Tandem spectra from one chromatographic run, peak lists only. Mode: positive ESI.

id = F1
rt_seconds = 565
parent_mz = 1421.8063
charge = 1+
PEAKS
157.976=3
197.129=3
217.134=5
245.129=3
298.176=5
342.182=4
397.245=7
427.271=3
455.266=8
472.292=4
496.313=3
555.330=3
583.325=17
926.499=39
950.573=4
1025.568=3
1078.631=9
1421.805=100
END

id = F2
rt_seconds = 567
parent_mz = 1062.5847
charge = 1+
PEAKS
183.149=9
215.139=8
294.181=4
308.197=11
391.234=11
409.245=14
519.293=13
537.304=22
545.293=4
594.361=5
610.356=9
619.345=5
620.340=14
638.351=60
834.472=12
848.451=52
852.483=100
1044.573=16
END

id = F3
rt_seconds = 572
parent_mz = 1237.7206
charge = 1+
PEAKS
120.081=7
148.080=4
148.085=4
217.133=6
245.128=6
342.181=8
427.270=4
455.265=10
472.293=6
555.329=3
583.324=17
696.408=3
766.486=6
795.475=4
894.545=23
926.499=34
1025.569=5
1237.720=100
END

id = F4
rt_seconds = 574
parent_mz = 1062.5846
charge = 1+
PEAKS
183.149=7
211.144=4
215.139=10
294.181=4
308.197=13
391.234=10
409.245=13
519.293=12
537.303=21
594.361=7
610.356=8
619.346=7
620.341=14
638.351=58
834.472=11
848.452=55
852.483=100
1044.573=15
END

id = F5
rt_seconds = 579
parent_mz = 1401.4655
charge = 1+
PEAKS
148.079=22
148.084=20
148.089=13
466.158=15
564.135=17
764.249=12
779.359=13
877.333=16
958.392=24
975.310=27
976.403=26
1056.370=23
1073.286=28
1074.379=100
1154.347=18
1172.355=49
1303.483=18
1401.463=28
END

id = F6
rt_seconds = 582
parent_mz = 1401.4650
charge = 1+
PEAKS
148.069=13
148.074=13
148.079=24
148.084=21
148.089=15
148.094=13
337.114=14
862.226=19
877.336=14
878.427=14
958.393=17
975.310=28
976.402=35
1056.370=20
1073.288=25
1074.380=100
1154.345=21
1172.356=71
END

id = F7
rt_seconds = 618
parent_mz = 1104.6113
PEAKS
200.139=6
230.114=9
329.182=7
338.098=9
344.182=17
436.076=10
467.141=23
565.118=7
663.095=13
776.179=33
818.958=9
875.248=24
926.498=7
932.519=7
948.481=13
990.545=96
991.046=100
1104.610=48
END

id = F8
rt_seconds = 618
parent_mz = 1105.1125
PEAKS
200.140=5
227.103=5
308.197=4
344.182=13
777.182=4
819.459=9
819.962=4
876.251=4
926.499=5
927.503=4
933.022=6
933.527=3
948.480=8
949.483=7
990.545=10
991.047=100
991.548=63
1105.111=33
END

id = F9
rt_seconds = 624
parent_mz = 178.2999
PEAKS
60.909=43
62.953=45
97.058=43
98.984=78
105.898=48
159.964=100
END

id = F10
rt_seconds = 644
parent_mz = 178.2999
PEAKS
58.894=30
63.041=31
73.909=32
74.887=29
81.065=34
83.024=33
91.054=34
98.984=58
125.086=35
126.060=36
138.046=36
159.964=100
END

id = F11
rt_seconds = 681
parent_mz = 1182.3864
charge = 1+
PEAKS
148.070=37
148.075=56
148.081=76
148.086=47
148.092=38
148.097=29
538.216=31
720.273=73
765.232=32
766.236=50
767.238=57
835.259=30
836.266=39
865.215=32
933.240=37
934.238=56
949.345=88
1047.321=100
END

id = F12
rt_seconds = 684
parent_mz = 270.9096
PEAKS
57.070=8
58.065=2
71.085=3
72.081=4
95.085=4
109.101=2
148.073=2
148.079=4
148.085=3
148.090=2
148.096=2
183.174=3
209.908=4
218.913=2
232.888=3
240.232=100
247.893=2
254.248=13
END

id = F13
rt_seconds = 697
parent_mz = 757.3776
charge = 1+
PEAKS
148.061=5
148.066=8
148.071=9
148.077=12
148.082=14
148.087=7
148.093=9
148.099=6
148.104=4
199.108=9
227.103=29
229.118=7
267.134=17
326.171=8
344.182=100
414.203=10
580.557=4
711.297=4
END

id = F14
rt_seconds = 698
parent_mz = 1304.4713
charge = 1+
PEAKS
156.102=10
230.114=19
329.182=15
391.161=14
520.205=15
538.215=23
636.192=19
649.247=80
667.258=9
747.225=9
762.331=22
765.234=39
863.211=38
878.319=44
879.410=10
976.295=100
977.387=59
1075.363=69
END

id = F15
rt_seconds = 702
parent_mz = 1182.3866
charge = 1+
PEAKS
391.162=35
466.157=35
520.204=49
535.179=24
636.191=58
649.247=35
667.257=24
718.268=47
736.278=30
747.224=48
765.233=37
816.245=26
834.255=50
863.211=81
929.330=26
932.233=88
950.243=31
1045.316=100
END

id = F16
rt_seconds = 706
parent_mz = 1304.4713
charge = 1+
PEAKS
230.113=12
322.140=8
329.182=12
381.178=11
391.162=18
409.172=10
520.204=12
538.215=20
618.181=10
636.192=15
649.247=49
667.257=29
765.235=33
863.212=45
878.318=27
976.295=100
977.387=43
1075.364=62
END

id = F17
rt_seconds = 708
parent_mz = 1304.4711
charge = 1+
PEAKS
230.114=11
322.140=12
329.182=14
381.177=11
391.162=14
409.172=13
520.205=17
538.215=18
618.180=9
636.192=20
649.247=27
667.257=49
765.234=35
863.211=48
878.318=23
976.295=100
977.387=49
1075.363=66
END

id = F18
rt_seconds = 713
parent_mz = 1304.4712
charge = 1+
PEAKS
230.114=13
329.182=12
381.177=13
391.161=9
409.172=14
520.204=12
538.215=18
618.181=11
636.191=17
649.247=17
667.258=50
765.234=37
863.211=54
878.320=23
879.410=10
976.296=100
977.387=39
1075.364=56
END

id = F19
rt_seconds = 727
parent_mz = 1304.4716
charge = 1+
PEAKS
230.113=11
329.182=12
391.161=10
466.157=15
520.204=18
564.134=15
636.191=17
649.246=38
667.257=18
747.224=19
860.309=11
863.211=47
878.319=12
879.409=12
959.377=11
976.295=100
977.386=15
1075.363=76
END

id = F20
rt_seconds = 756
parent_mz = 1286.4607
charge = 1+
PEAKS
148.068=15
148.073=14
148.078=25
148.084=21
148.089=14
148.095=15
309.120=14
329.182=12
466.157=20
520.205=16
564.134=21
618.181=13
649.246=34
747.222=18
845.200=57
958.284=100
959.376=21
1057.354=55
END

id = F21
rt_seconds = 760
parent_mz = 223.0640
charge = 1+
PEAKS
55.945=18
73.047=21
91.057=37
148.068=19
148.073=26
148.079=38
148.084=34
148.090=22
148.095=20
148.100=17
151.024=15
158.972=23
169.034=22
171.014=18
196.975=18
209.012=78
214.986=28
223.064=100
END

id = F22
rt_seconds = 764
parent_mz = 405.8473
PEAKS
64.057=18
72.098=17
88.002=19
92.984=18
94.866=16
107.111=19
147.112=20
203.931=21
324.862=21
328.867=33
353.326=19
405.847=100
END

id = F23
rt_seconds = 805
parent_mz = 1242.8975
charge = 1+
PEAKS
145.101=2
159.117=2
199.148=2
213.164=4
227.179=2
245.154=3
254.203=2
273.185=2
319.242=3
337.253=5
355.263=99
373.274=73
391.285=5
426.322=52
781.561=4
799.572=13
817.583=100
834.609=2
END

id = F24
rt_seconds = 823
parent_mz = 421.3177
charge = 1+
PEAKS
209.128=2
210.132=2
218.129=1
276.179=3
293.186=1
293.205=2
294.189=1
302.186=1
303.190=3
376.260=10
377.263=100
395.273=2
END

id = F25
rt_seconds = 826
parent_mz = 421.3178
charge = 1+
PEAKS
148.066=1
148.074=1
148.078=2
148.082=2
148.086=1
148.090=1
148.094=1
209.128=2
210.132=2
219.132=1
275.175=1
276.179=3
293.206=1
294.189=1
303.190=3
376.260=11
377.263=100
395.274=1
END

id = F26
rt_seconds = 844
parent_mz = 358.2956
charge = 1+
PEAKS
77.985=32
87.068=39
109.101=39
153.867=34
186.209=39
224.763=41
249.909=45
277.842=43
293.899=100
298.272=37
313.238=43
317.323=40
358.296=57
END

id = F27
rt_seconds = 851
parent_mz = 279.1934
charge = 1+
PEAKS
107.085=6
133.060=5
135.081=6
147.979=6
148.063=6
148.068=11
148.073=14
148.079=21
148.084=22
148.089=13
148.094=11
148.114=5
162.896=5
163.018=5
219.057=6
245.793=5
264.827=5
279.193=100
END

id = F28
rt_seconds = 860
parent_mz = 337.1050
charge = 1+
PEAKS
95.085=6
95.909=5
127.961=6
141.091=5
148.059=6
148.064=11
148.070=10
148.075=17
148.080=20
148.085=19
148.090=13
148.095=9
148.101=7
148.110=8
199.777=6
271.803=6
331.733=5
337.105=100
END

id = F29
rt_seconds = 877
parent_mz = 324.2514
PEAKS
59.996=2
62.938=2
134.097=2
148.038=3
148.058=3
148.063=4
148.068=6
148.074=7
148.079=10
148.084=9
148.090=6
148.095=6
148.100=3
148.104=3
264.167=2
280.259=2
292.163=3
324.251=100
END

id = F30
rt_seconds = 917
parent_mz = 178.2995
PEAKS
54.084=11
87.864=12
88.986=11
106.983=12
121.088=13
134.096=100
149.120=37
161.973=11
163.135=17
END

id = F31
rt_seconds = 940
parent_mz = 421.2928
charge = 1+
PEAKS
102.068=3
148.043=3
148.058=3
148.062=5
148.068=6
148.073=7
148.078=12
148.083=12
148.088=8
148.093=7
148.098=4
153.840=3
183.823=3
211.006=4
316.940=3
351.250=3
405.229=3
421.292=100
END

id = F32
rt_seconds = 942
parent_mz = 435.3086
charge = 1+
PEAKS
89.963=3
96.059=3
138.937=4
148.022=3
148.064=4
148.070=6
148.074=11
148.080=14
148.086=11
148.091=7
148.097=6
148.102=4
155.863=3
178.926=3
306.165=3
335.112=4
351.250=6
435.308=100
END

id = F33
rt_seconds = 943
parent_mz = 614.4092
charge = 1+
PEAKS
79.105=3
128.855=3
169.913=3
273.024=4
291.234=3
326.106=4
357.068=6
433.909=4
453.473=4
564.695=4
584.936=3
596.399=4
607.506=4
614.409=100
END

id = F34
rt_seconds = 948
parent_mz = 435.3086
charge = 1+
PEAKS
87.090=3
89.897=3
90.052=3
107.945=4
133.908=4
155.142=4
213.841=4
217.232=3
224.129=4
278.881=4
291.865=4
310.197=4
351.251=7
397.890=4
435.308=100
END

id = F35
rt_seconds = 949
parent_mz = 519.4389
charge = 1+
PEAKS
104.873=6
148.079=22
148.109=6
148.120=7
165.181=5
187.879=6
380.003=6
506.224=5
519.439=100
END

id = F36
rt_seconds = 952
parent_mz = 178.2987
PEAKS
68.955=14
83.089=14
114.880=14
121.089=17
134.096=100
135.105=16
148.059=18
148.064=26
148.070=38
148.075=29
148.080=74
148.086=53
148.091=39
148.095=25
148.101=23
149.120=38
163.136=14
END

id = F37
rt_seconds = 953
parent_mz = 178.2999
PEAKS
95.070=12
120.081=16
134.096=100
149.120=20
END

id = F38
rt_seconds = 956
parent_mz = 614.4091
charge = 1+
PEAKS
101.072=5
148.062=9
148.067=13
148.073=11
148.078=21
148.084=19
148.089=12
148.094=11
148.099=7
148.120=5
179.133=5
243.016=7
326.107=7
487.205=5
512.556=6
579.852=5
596.399=7
614.410=100
END

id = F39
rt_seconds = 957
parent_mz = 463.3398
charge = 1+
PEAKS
87.025=6
148.081=26
154.921=6
264.227=6
463.340=100
END

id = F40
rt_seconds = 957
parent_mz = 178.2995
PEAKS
50.030=11
121.088=15
134.096=100
135.172=12
149.120=40
169.084=12
END

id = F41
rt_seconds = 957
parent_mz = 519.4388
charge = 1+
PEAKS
92.859=3
113.057=3
115.051=3
519.439=100
END

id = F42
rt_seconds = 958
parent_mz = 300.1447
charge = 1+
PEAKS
93.057=7
106.065=26
106.944=5
148.080=25
148.180=6
234.803=5
283.176=11
300.145=100
END

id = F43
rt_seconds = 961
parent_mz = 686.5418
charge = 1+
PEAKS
89.060=76
101.098=74
215.032=73
246.092=86
333.836=72
416.316=82
454.385=76
517.254=80
585.157=73
603.048=70
654.630=100
669.513=86
END

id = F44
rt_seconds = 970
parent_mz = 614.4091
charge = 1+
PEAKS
127.046=5
148.036=5
148.067=11
148.071=13
148.077=18
148.082=22
148.087=14
148.092=9
148.097=9
148.113=5
253.939=5
261.157=5
370.749=6
381.295=5
382.127=5
437.157=6
569.314=5
614.409=100
END

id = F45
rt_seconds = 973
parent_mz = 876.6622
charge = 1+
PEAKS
111.847=17
116.024=14
119.061=18
133.086=32
187.818=26
200.889=20
222.902=21
234.811=25
236.130=23
238.075=30
479.752=23
566.167=22
570.821=28
780.105=32
859.634=51
876.663=100
END

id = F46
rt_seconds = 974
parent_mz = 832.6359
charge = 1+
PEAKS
133.086=23
224.112=19
260.178=18
323.679=18
346.129=18
378.023=18
422.725=18
432.768=19
446.733=21
552.405=18
592.869=19
614.293=20
675.435=21
709.251=17
746.260=19
756.463=19
815.607=27
832.636=100
END

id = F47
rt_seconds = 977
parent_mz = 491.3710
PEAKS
116.836=5
130.018=5
148.061=8
148.067=12
148.072=15
148.077=20
148.083=24
148.088=17
148.093=10
148.099=8
148.104=6
155.145=8
236.886=5
289.973=5
297.285=6
338.076=6
356.163=6
491.371=100
END

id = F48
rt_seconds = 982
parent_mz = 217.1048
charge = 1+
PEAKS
87.911=5
105.014=5
113.858=6
114.923=6
148.081=27
148.118=6
162.087=6
217.105=100
END

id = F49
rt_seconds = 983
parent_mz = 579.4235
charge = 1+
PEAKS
91.006=21
131.032=20
146.886=23
213.267=21
224.061=22
279.153=21
279.777=24
297.082=20
389.988=21
452.052=25
463.340=41
519.402=53
579.423=100
END

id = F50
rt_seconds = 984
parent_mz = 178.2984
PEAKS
71.970=13
109.853=10
121.089=16
132.155=10
134.096=100
135.104=15
139.893=10
148.062=13
148.067=22
148.073=23
148.078=39
148.084=37
148.089=25
148.095=28
148.100=12
149.120=39
163.135=19
174.144=9
END

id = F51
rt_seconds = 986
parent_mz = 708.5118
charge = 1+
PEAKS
90.002=1
166.188=1
234.987=1
236.821=1
251.047=2
327.080=35
383.143=17
439.206=17
495.269=64
551.332=46
607.395=33
663.413=2
663.457=100
708.516=13
END

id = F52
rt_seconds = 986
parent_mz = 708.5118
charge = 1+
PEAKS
148.064=10
148.069=14
148.074=17
148.079=26
148.084=18
148.089=14
148.094=15
328.083=15
329.085=8
441.212=10
496.272=23
497.275=32
552.334=15
553.338=24
608.396=12
609.401=19
664.460=10
665.463=100
END

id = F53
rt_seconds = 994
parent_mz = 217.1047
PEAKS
60.070=4
60.947=4
83.976=4
92.068=4
141.988=5
148.063=6
148.068=11
148.073=12
148.079=19
148.084=18
148.090=11
148.095=10
148.100=6
193.899=4
194.991=4
201.999=4
209.853=4
217.105=100
END

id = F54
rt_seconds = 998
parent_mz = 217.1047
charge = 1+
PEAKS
54.084=5
89.997=5
146.058=5
148.079=24
197.100=6
198.939=5
217.105=100
END

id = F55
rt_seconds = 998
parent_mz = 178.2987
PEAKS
59.926=13
66.084=10
71.003=12
75.949=11
78.032=10
134.096=100
149.120=28
162.927=11
END

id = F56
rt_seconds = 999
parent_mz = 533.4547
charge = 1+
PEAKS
106.112=3
131.126=3
141.833=2
163.879=3
260.757=3
278.338=3
379.252=3
413.224=3
488.682=4
533.454=100
END

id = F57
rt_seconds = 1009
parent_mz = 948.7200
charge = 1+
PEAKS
133.086=15
148.069=17
148.074=21
148.080=35
148.085=25
148.091=24
148.096=14
196.086=9
292.947=9
296.083=9
341.342=11
343.289=9
385.368=12
412.848=10
523.691=9
768.250=9
931.695=29
948.720=100
END

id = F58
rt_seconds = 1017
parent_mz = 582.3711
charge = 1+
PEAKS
153.871=2
154.825=2
173.178=2
197.226=2
240.901=2
255.842=2
282.279=3
327.078=11
327.222=3
378.321=3
397.157=6
467.235=15
527.139=2
537.313=100
537.345=3
537.536=3
541.227=2
582.370=5
END

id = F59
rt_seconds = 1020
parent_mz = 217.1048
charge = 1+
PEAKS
56.956=3
59.035=3
65.909=3
139.043=4
148.082=14
164.922=4
200.166=4
217.105=100
END

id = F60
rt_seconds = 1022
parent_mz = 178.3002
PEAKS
81.060=12
98.956=12
121.089=16
134.096=100
135.104=15
148.065=22
148.070=37
148.075=33
148.080=64
148.086=42
148.090=37
148.095=25
148.100=24
149.120=49
END

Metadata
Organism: Escherichia coli
Instrument: Orbitrap Fusion Lumos
Preparation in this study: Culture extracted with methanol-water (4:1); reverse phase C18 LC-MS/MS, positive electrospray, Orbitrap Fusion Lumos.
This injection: genotype: expressing Bifidobacterium bile salt hydrolase; material: bacterial culture; bile acid set: conjugated (TG); strain: BL21(DE3); extract: methanol-water (4:1); treatment: taurocholic acid and glycocholic acid; method: C18 reverse phase, positive ESI, Orbitrap Fusion Lumos
Dataset: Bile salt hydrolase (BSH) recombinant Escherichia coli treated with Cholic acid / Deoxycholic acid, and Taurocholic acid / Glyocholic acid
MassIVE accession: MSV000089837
